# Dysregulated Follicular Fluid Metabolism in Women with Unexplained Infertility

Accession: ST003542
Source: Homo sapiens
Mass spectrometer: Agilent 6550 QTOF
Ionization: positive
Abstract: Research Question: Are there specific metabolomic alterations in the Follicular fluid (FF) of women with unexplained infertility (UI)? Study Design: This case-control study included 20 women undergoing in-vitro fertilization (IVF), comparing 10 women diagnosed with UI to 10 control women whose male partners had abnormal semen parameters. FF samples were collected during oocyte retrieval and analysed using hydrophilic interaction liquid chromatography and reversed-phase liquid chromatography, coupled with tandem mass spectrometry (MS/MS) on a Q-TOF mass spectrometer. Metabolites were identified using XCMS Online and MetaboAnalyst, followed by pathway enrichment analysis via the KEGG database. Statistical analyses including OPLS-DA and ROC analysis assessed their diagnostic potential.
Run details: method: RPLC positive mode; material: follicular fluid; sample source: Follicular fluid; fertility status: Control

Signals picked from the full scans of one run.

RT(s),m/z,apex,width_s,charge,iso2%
595,714.526,3.6e4,22,1,-
595,391.279,3.3e4,28,1,-
595,787.974,3.2e4,28,2,-
595,776.983,2.7e4,30,-,-
595,359.290,1.7e4,22,-,-
595,715.448,1.4e4,24,-,-
595,995.599,1.3e4,21,1,-
595,669.909,1.2e4,31,2,-
595,428.403,1.1e4,16,-,-
595,149.021,8.8e3,21,-,-
595,600.391,8.6e3,18,-,-
595,768.464,8.4e3,18,-,-
595,994.673,7.6e3,13,-,-
597,469.384,2.7e4,22,1,-
597,491.365,2.4e4,28,1,-
597,759.475,2.1e4,24,1,-
597,696.335,1.7e4,18,-,-
597,525.173,1.4e4,15,-,-
597,696.363,1.2e4,18,-,-
597,790.478,7.8e3,15,-,-
601,803.502,3.2e4,22,1,-
601,809.986,2.7e4,28,2,-
601,447.341,2.5e4,28,1,-
601,415.352,2.5e4,28,1,-
601,844.572,1.9e4,18,-,-
601,680.931,1.7e4,40,-,-
601,691.922,1.5e4,34,2,-
601,535.390,1.4e4,43,-,-
601,700.366,9.9e3,19,-,-
601,493.381,9.6e3,34,-,-
601,370.399,9.0e3,12,-,-
601,666.360,8.4e3,12,-,-
604,891.554,3.6e4,21,1,-
604,501.387,3.0e4,31,1,-
604,433.361,2.9e4,31,1,-
604,517.381,2.9e4,24,-,-
604,586.496,2.7e4,21,-,-
604,832.000,2.3e4,24,1,-
604,702.944,2.2e4,40,-,-
604,798.996,2.1e4,28,-,-
604,713.936,2.0e4,34,2,-
604,486.407,2.0e4,21,-,-
604,360.317,1.8e4,15,-,-
604,536.401,1.7e4,25,-,-
604,821.008,1.6e4,25,-,-
604,537.408,1.5e4,30,-,-
604,584.479,1.5e4,33,-,-
604,495.399,1.4e4,15,-,-
604,312.321,1.4e4,18,-,-
604,539.379,1.4e4,21,-,-
604,431.346,1.3e4,52,-,-
604,465.379,1.3e4,15,-,-
604,451.372,1.3e4,21,-,-
604,831.026,1.1e4,18,-,-
604,223.166,1.1e4,36,-,-
604,286.233,1.0e4,12,-,-
604,471.336,1.0e4,18,-,-
604,515.359,9.9e3,40,-,-
604,469.322,9.8e3,15,-,-
604,483.372,9.1e3,16,-,-
604,781.525,8.9e3,18,-,-
607,675.667,3.4e4,16,-,-
607,935.579,3.3e4,18,1,-
607,735.950,2.8e4,21,2,-
607,477.387,2.8e4,27,1,-
607,543.394,2.6e4,21,1,-
607,449.356,2.5e4,36,-,-
607,724.957,2.5e4,34,-,-
607,475.372,2.3e4,33,-,-
607,303.300,2.2e4,16,-,-
607,854.012,2.0e4,21,2,-
607,541.379,1.8e4,21,-,-
607,473.354,1.4e4,46,-,-
607,485.391,1.3e4,21,-,-
607,843.023,1.3e4,21,-,-
607,550.445,1.2e4,24,-,-
607,389.336,1.2e4,69,-,-
607,429.380,1.1e4,12,-,-
607,407.378,1.1e4,21,-,-
607,467.379,1.0e4,21,-,-
607,716.442,9.9e3,22,-,-
607,499.365,9.1e3,25,-,-
607,361.310,9.0e3,12,-,-
607,696.515,8.7e3,21,-,-
610,779.976,3.0e4,24,2,-
610,757.963,2.9e4,21,2,-
610,681.447,2.8e4,30,2,-
610,868.587,2.6e4,24,1,-
610,746.971,2.6e4,27,-,-
610,566.468,2.5e4,24,-,-
610,768.984,2.5e4,27,-,-
610,934.655,2.4e4,18,1,-
610,979.605,2.3e4,21,1,-
610,824.561,2.2e4,27,1,-
610,659.440,1.9e4,12,2,-
610,743.481,1.7e4,21,-,-
610,419.345,1.6e4,30,-,-
610,540.447,1.5e4,30,-,-
610,654.515,1.5e4,24,-,-
610,740.540,1.4e4,27,-,-
